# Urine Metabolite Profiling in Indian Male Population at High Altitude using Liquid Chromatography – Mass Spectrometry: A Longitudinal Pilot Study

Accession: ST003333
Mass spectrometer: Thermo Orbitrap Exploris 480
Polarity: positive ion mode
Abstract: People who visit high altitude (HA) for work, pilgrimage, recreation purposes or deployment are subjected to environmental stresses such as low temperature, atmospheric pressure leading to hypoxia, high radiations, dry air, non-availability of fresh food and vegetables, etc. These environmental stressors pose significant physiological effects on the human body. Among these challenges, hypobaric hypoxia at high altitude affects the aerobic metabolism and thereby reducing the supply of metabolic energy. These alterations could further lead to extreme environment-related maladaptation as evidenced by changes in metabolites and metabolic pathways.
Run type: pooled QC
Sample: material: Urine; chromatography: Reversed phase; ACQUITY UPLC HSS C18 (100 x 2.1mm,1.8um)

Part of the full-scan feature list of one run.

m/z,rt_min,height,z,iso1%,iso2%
300.844,0.72,5.0e6,-,-,-
306.861,0.72,4.7e6,-,-,-
322.836,0.72,4.0e6,-,-,-
166.916,0.72,2.7e6,-,-,-
142.948,0.74,1.6e7,-,-,-
300.854,0.74,1.2e7,-,-,-
196.869,0.74,7.8e6,-,-,-
110.071,0.74,5.8e6,-,-,-
158.922,0.74,4.4e6,-,-,-
205.155,0.74,4.3e6,-,-,-
278.881,0.74,3.6e6,-,-,-
358.812,0.74,2.4e6,-,-,-
164.930,0.76,2.1e7,-,-,-
124.087,0.76,4.0e6,-,-,-
238.853,0.76,3.1e6,-,-,-
222.879,0.76,2.9e6,-,-,-
300.863,0.76,2.6e6,-,-,-
180.904,0.77,1.6e7,-,-,-
175.058,0.77,1.2e7,-,-,-
112.896,0.77,8.5e6,-,-,-
196.878,0.77,6.1e6,-,-,-
238.863,0.77,3.5e6,-,-,-
222.889,0.77,2.6e6,-,-,-
114.893,0.77,2.6e6,-,-,-
189.047,0.79,1.1e7,-,-,-
178.059,0.79,8.3e6,-,-,-
205.068,0.79,8.0e6,-,-,-
145.047,0.79,5.9e6,-,-,-
203.053,0.79,5.9e6,-,-,-
241.018,0.79,4.9e6,-,-,-
217.068,0.79,4.1e6,-,-,-
191.040,0.79,3.1e6,-,-,-
179.018,0.79,2.8e6,-,-,-
169.058,0.79,2.7e6,-,-,-
200.041,0.79,2.7e6,-,-,-
365.106,0.80,1.4e7,-,-,-
104.071,0.80,1.1e7,-,-,-
192.074,0.80,1.1e7,-,-,-
168.063,0.80,7.6e6,-,-,-
175.071,0.80,6.6e6,-,-,-
